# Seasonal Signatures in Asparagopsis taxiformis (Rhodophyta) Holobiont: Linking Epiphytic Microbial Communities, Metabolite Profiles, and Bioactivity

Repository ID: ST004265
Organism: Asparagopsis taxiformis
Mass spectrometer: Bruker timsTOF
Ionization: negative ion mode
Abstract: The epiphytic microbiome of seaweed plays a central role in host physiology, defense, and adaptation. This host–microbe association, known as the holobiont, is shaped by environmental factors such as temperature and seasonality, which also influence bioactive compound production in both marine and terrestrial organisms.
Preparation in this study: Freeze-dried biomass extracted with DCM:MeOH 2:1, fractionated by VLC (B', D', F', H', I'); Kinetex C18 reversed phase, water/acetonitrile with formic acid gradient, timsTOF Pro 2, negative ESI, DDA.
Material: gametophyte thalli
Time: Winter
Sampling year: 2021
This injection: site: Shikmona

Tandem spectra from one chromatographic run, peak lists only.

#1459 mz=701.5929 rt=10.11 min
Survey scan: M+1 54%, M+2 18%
strong (>30%): 641.573 642.574
medium (5-30%): 312.291 643.576
weak (<5%): 264.992 310.298 313.294 560.269 641.385

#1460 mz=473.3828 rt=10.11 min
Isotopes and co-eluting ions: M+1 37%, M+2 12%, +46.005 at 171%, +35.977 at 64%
strong (>30%): 473.385
medium (5-30%): 219.086 457.356

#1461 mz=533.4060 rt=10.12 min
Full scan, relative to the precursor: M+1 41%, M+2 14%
strong (>30%): 473.385 474.388
medium (5-30%): 475.391
weak (<5%): 126.904 219.091 227.202 387.276 474.078

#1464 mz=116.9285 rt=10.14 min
strong (>30%): 116.929
medium (5-30%): 100.924

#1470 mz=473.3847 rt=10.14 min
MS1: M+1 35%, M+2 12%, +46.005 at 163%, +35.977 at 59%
strong (>30%): 473.387
medium (5-30%): 457.353

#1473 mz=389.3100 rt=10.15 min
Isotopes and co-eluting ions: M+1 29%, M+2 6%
strong (>30%): 329.286

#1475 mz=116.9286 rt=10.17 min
strong (>30%): 100.925 116.928

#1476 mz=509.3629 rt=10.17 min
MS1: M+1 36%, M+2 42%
strong (>30%): 509.261

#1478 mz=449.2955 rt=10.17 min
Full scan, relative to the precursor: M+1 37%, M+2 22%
strong (>30%): 363.183 364.188 433.262
medium (5-30%): 381.199 434.260

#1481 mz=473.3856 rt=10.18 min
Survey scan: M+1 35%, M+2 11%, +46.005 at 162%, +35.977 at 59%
strong (>30%): 473.383
medium (5-30%): 219.088

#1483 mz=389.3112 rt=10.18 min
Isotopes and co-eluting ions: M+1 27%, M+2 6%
strong (>30%): 115.076 328.581 329.288

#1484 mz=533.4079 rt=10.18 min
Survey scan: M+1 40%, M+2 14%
strong (>30%): 473.385 474.388
medium (5-30%): 475.388
weak (<5%): 126.904 457.348

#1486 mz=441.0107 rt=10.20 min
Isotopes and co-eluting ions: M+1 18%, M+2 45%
strong (>30%): 365.161

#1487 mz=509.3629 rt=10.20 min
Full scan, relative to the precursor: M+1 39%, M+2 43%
strong (>30%): 126.906 363.182 433.263

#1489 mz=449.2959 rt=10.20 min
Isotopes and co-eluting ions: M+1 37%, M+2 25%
strong (>30%): 363.186 364.185 433.264
medium (5-30%): 365.184 381.195 405.285 434.262

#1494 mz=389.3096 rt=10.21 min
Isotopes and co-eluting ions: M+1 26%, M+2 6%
strong (>30%): 213.130 329.289 330.294

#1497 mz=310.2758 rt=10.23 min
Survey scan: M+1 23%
strong (>30%): 248.509 310.274
medium (5-30%): 149.009

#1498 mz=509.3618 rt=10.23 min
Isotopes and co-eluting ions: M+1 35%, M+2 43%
strong (>30%): 126.903 363.181

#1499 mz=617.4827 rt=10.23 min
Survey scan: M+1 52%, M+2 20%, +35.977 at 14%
strong (>30%): 363.184 364.186 531.371 532.375 601.446 602.452 617.480
medium (5-30%): 116.929 126.904 174.843 283.263 533.377 603.450

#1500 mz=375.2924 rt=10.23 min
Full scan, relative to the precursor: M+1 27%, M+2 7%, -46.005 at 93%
strong (>30%): 213.184 330.277

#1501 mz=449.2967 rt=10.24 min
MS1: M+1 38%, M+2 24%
strong (>30%): 363.184 364.185 433.264
medium (5-30%): 365.185 405.302 434.265 435.268

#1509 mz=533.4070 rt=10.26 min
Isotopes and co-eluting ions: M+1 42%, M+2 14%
strong (>30%): 473.385 474.387
medium (5-30%): 475.383
weak (<5%): 126.905 387.275 457.350 473.334 473.917

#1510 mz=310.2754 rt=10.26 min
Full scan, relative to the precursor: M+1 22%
strong (>30%): 310.277

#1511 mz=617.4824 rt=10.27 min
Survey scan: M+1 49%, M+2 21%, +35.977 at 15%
strong (>30%): 363.184 531.371 532.374 601.452 602.447
medium (5-30%): 218.832 283.269 364.188 365.187 533.361 568.802 603.446 617.483

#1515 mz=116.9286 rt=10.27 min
strong (>30%): 116.929
medium (5-30%): 100.927

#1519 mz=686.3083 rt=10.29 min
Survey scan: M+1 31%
strong (>30%): 641.572
medium (5-30%): 312.290 642.575
weak (<5%): 357.284 487.998 643.574

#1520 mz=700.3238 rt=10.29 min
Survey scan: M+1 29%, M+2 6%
strong (>30%): 641.572 642.576
medium (5-30%): 312.291
weak (<5%): 264.004 264.991 284.997 305.007 313.295 456.271 476.276 560.274 642.531 642.623 643.579

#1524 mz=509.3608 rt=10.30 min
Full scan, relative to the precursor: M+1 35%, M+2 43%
strong (>30%): 509.257

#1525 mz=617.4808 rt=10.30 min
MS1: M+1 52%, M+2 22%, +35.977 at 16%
strong (>30%): 363.185 531.373 532.375 601.452 602.454 617.479
medium (5-30%): 126.906 284.267 364.186 364.204 365.187 533.371 603.454

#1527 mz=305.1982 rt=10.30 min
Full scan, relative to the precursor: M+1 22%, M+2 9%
strong (>30%): 145.070 219.088 220.090 289.164 305.195

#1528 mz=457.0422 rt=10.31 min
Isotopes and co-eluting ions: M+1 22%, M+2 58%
strong (>30%): 411.257 457.043

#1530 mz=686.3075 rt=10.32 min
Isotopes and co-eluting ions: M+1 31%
strong (>30%): 641.573
medium (5-30%): 312.293 642.578
weak (<5%): 313.292 357.282 450.737 476.279 669.317

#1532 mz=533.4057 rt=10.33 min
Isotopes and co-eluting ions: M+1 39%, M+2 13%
strong (>30%): 473.385 474.387
medium (5-30%): 475.385
weak (<5%): 126.904 156.036 219.088 457.355 473.434

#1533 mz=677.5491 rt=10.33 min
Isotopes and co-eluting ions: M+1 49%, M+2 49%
strong (>30%): 126.906
medium (5-30%): 677.540

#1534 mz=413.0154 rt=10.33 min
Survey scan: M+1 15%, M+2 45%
strong (>30%): 365.159 367.357 368.352

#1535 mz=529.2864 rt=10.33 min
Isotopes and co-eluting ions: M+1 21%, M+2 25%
strong (>30%): 389.245 489.236 527.446

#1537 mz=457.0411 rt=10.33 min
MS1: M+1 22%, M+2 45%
strong (>30%): 409.265

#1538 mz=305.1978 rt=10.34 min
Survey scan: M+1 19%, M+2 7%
strong (>30%): 219.087 289.164 305.198
medium (5-30%): 145.071

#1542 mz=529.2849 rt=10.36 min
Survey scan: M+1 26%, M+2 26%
strong (>30%): 345.146 469.227 527.446

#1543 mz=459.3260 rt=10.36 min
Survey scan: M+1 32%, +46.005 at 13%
strong (>30%): 459.323

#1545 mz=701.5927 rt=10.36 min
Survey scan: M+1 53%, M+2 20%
strong (>30%): 641.572 642.575
medium (5-30%): 312.292 643.571
weak (<5%): 284.997 313.295 456.266 476.277 496.280 516.289 517.296 540.266 644.591

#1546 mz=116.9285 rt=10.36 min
strong (>30%): 100.927 116.929

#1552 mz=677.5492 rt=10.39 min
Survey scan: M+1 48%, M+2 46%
strong (>30%): 126.906

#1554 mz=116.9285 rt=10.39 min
strong (>30%): 100.926 116.928

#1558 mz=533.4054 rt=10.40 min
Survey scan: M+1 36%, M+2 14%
strong (>30%): 473.385 474.388
medium (5-30%): 475.385
weak (<5%): 126.904 219.089 387.276 457.352 473.524 474.358

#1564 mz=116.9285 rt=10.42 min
strong (>30%): 100.926 116.929

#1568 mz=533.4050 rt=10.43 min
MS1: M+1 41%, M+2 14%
strong (>30%): 473.384 474.388
medium (5-30%): 475.387
weak (<5%): 457.356 474.356

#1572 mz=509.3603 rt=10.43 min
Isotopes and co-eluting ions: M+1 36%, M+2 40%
strong (>30%): 363.182

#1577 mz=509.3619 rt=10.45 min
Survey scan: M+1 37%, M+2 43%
strong (>30%): 433.265

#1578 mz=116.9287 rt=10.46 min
strong (>30%): 116.929
medium (5-30%): 100.927

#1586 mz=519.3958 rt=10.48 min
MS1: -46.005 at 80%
strong (>30%): 473.387 474.389
medium (5-30%): 459.329 475.383
weak (<5%): 115.022 126.906
